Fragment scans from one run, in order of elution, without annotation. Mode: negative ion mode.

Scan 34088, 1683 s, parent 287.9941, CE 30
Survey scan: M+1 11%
59.0138 -- 100
92.4366 -- 12
115.2438 -- 11
222.6175 -- 13

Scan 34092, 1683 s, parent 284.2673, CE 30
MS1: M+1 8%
54.9283 -- 7
172.5304 -- 8
284.2674 -- 100

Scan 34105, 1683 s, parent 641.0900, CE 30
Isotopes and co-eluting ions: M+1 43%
94.9971 -- 100
100.9334 -- 58
158.9751 -- 98
173.0260 -- 78
419.7294 -- 52

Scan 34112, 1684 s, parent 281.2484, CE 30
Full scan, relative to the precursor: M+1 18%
281.1408 -- 1
281.1825 -- 1
281.2485 -- 100
281.3118 -- 1
281.3303 -- 1

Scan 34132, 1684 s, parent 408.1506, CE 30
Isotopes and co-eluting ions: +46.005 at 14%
61.9883 -- 100
118.6985 -- 25
121.8132 -- 25
292.9991 -- 28

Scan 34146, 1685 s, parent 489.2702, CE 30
59.0139 -- 53
61.9882 -- 100
100.9336 -- 89
142.9436 -- 59

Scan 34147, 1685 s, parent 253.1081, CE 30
57.0188 -- 31
72.0544 -- 27
86.9426 -- 27
209.1551 -- 100

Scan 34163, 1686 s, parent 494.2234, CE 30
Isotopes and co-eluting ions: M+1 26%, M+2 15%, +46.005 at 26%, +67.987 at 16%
61.9883 -- 100
102.1345 -- 22
281.5029 -- 24

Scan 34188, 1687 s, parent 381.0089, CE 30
70.9719 -- 16
128.9240 -- 18
204.9388 -- 18
217.0034 -- 100

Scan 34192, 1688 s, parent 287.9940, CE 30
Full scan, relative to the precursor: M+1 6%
59.0138 -- 100
127.0052 -- 9
203.9731 -- 10
227.9735 -- 14

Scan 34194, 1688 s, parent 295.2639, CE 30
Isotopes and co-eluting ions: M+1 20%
102.0003 -- 12
113.1161 -- 11
164.8939 -- 11
287.7611 -- 13
295.2629 -- 100

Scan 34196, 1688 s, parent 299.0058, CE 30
59.0139 -- 26
87.0087 -- 14
217.0028 -- 100

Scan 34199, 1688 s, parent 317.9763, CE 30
59.0137 -- 100
99.0452 -- 36
191.9852 -- 23
235.9747 -- 65

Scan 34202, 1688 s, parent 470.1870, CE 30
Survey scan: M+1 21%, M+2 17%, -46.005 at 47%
54.2902 -- 19
61.9882 -- 100
73.7496 -- 21
78.1089 -- 18
92.2418 -- 17
145.6156 -- 18
371.7884 -- 20

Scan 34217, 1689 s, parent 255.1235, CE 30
173.0459 -- 100

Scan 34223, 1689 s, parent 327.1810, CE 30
86.5176 -- 100

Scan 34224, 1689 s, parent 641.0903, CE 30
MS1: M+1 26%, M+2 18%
69.9791 -- 62
94.9973 -- 60
100.9339 -- 100
158.9754 -- 74
173.0266 -- 63
201.0211 -- 56
341.3602 -- 59

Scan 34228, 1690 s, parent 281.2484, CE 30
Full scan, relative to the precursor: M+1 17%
281.1410 -- 1
281.1829 -- 1
281.2486 -- 100
281.3304 -- 1

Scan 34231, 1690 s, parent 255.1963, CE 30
100.9750 -- 8
255.1968 -- 100

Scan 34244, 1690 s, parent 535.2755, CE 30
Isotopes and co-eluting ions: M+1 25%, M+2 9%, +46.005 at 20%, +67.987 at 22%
61.9883 -- 100
75.5101 -- 64
100.9336 -- 68
218.2907 -- 67

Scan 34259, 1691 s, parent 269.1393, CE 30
77.0826 -- 100

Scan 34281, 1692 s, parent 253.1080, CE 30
112.7126 -- 24
170.7206 -- 27
171.1036 -- 32
209.1558 -- 100

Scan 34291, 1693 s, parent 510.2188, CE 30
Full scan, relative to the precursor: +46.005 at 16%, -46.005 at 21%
61.9883 -- 100
61.9922 -- 23
295.8586 -- 21
306.7273 -- 22

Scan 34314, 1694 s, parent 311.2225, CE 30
52.4231 -- 45
65.3435 -- 39
71.4887 -- 40
83.3700 -- 45
311.2213 -- 100

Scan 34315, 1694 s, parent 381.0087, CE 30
61.9883 -- 24
167.0083 -- 15
217.0030 -- 100
231.2153 -- 18
254.7732 -- 17

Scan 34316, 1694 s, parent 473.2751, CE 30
59.0138 -- 100
61.9881 -- 74
77.9687 -- 54
214.8509 -- 40
454.7987 -- 45

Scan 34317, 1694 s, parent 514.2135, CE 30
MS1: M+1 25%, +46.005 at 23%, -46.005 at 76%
61.9884 -- 100
129.0931 -- 39
143.0718 -- 33
342.3502 -- 36

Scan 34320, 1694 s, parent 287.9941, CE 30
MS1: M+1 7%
59.0138 -- 100
99.6373 -- 8
126.5638 -- 11
203.9715 -- 14

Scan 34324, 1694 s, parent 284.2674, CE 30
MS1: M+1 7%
59.0137 -- 13
98.8800 -- 9
228.9876 -- 9
284.2678 -- 100

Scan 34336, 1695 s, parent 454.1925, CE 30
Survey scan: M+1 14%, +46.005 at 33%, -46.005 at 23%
50.7766 -- 19
61.9883 -- 100
87.1364 -- 21
133.2041 -- 18
190.8624 -- 22
241.5668 -- 19

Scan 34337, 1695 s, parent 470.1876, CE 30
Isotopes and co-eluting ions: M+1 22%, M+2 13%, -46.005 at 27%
61.9883 -- 100
165.8051 -- 24
172.9045 -- 25
384.4008 -- 23

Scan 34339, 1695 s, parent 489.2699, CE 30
57.0346 -- 56
59.0138 -- 95
61.9886 -- 60
119.0442 -- 54
143.0711 -- 100
158.9756 -- 81

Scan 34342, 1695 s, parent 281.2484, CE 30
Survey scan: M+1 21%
281.1412 -- 1
281.1827 -- 1
281.2485 -- 100
281.3116 -- 1
281.3304 -- 1

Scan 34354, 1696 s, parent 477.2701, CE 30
59.0139 -- 100
61.9881 -- 56
87.0089 -- 29
97.0659 -- 32
382.8130 -- 30

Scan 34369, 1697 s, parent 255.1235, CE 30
147.9389 -- 100

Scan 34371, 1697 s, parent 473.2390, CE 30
57.0346 -- 44
59.0139 -- 100
61.9886 -- 62
71.0023 -- 40
194.8731 -- 39
194.9971 -- 45
232.1048 -- 42
248.2544 -- 42

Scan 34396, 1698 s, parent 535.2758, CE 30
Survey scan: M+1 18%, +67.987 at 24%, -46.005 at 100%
61.9882 -- 100
71.0659 -- 53
90.0623 -- 52
100.9341 -- 65
326.6848 -- 55
337.0388 -- 63
364.2209 -- 61

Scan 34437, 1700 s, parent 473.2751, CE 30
57.9605 -- 28
59.0138 -- 100
87.0086 -- 42
358.2739 -- 37

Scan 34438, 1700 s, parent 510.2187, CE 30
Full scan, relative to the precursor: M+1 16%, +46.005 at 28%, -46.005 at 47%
61.9883 -- 100
96.1504 -- 23
148.8848 -- 24
153.7347 -- 21
159.7597 -- 24
310.6307 -- 23
325.4480 -- 20
427.7346 -- 24
469.5879 -- 24

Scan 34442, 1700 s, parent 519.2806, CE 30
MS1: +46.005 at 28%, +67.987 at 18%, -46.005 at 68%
56.7227 -- 56
56.8223 -- 62
59.0140 -- 100
76.2746 -- 59
100.9342 -- 78
412.5841 -- 68

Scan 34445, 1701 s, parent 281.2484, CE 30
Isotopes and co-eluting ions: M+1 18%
281.1829 -- 1
281.2485 -- 100
281.3117 -- 1
281.3303 -- 1

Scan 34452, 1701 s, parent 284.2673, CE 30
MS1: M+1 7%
59.0138 -- 11
85.0294 -- 8
128.9500 -- 8
180.9476 -- 8
202.9870 -- 10
284.2673 -- 100

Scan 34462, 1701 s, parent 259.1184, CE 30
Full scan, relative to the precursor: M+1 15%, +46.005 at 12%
59.0138 -- 65
72.0482 -- 26
80.0707 -- 25
87.0088 -- 100
99.0452 -- 27
143.0715 -- 29
259.1202 -- 90

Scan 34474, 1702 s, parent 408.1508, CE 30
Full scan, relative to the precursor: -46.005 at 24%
61.9884 -- 100
62.5826 -- 23
64.4177 -- 23
180.0653 -- 23

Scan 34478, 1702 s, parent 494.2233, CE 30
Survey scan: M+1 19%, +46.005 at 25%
61.9883 -- 100
92.3834 -- 18
129.8602 -- 20
129.9769 -- 15

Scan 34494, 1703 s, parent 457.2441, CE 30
59.0138 -- 83
61.9882 -- 70
103.0832 -- 55
154.8148 -- 62
217.0050 -- 100
332.2907 -- 58
419.1239 -- 69

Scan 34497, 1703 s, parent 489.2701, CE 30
59.0135 -- 79
87.0089 -- 70
100.9337 -- 100
172.9775 -- 78
216.8104 -- 65
231.7731 -- 70
251.1688 -- 66
295.2480 -- 70
325.3911 -- 86
358.7668 -- 71
393.0002 -- 66

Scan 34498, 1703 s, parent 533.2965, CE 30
59.0139 -- 72
61.9884 -- 89
64.5057 -- 100
97.0662 -- 68
363.4886 -- 62

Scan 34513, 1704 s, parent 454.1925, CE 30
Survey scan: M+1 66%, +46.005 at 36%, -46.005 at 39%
57.6082 -- 18
61.9883 -- 100
64.1872 -- 17
107.4582 -- 18
122.9335 -- 17
131.3232 -- 23
136.1856 -- 19

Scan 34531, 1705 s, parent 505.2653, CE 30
61.9884 -- 100
83.0905 -- 49
100.9332 -- 71
158.9755 -- 79
208.8582 -- 51

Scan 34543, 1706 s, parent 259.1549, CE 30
59.0140 -- 97
87.0088 -- 100
93.0430 -- 41
97.0662 -- 38
99.0454 -- 45
143.0713 -- 56
153.0919 -- 40
214.7673 -- 34
259.1515 -- 86

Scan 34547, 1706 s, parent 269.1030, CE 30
142.9083 -- 100

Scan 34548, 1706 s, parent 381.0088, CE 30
57.9436 -- 15
61.9883 -- 37
217.0028 -- 100
255.7225 -- 16

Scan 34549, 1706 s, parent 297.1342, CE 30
121.0296 -- 100

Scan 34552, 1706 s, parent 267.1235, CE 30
71.0114 -- 84
136.0179 -- 80
156.1098 -- 85
187.1941 -- 100
237.3000 -- 87

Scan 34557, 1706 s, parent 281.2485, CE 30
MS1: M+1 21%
281.1412 -- 1
281.1826 -- 1
281.2485 -- 100
281.3118 -- 1
281.3304 -- 1

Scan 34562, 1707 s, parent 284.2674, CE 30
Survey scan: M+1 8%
59.0137 -- 15
106.1420 -- 10
164.0477 -- 12
284.2677 -- 100

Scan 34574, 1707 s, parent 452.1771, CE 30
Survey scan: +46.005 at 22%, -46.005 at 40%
61.5660 -- 20
61.9882 -- 100
63.4814 -- 21
91.3222 -- 18
149.0291 -- 19
150.2378 -- 19
156.2184 -- 20
259.1681 -- 22
261.3707 -- 18

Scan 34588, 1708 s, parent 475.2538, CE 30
59.0139 -- 84
66.0255 -- 31
100.9334 -- 30
144.1197 -- 32
162.9041 -- 33
217.0029 -- 100
293.1648 -- 40
311.7056 -- 34
380.7950 -- 34

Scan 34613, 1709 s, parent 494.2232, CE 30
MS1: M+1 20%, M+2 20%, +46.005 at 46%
61.9883 -- 100
72.1845 -- 16
148.7475 -- 15
228.9695 -- 17
378.6290 -- 18

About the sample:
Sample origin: Caenorhabditis elegans
Mass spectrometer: Thermo Orbitrap ID-X Tribrid
This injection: material: whole worms (day 1 adults); time: day 1 adult; method: negative mode lipidomics, C18; medium: NGM plates with OP50, 51 mM NaCl; genotype: wild type; sample source: C.Elegans tissue
Dataset: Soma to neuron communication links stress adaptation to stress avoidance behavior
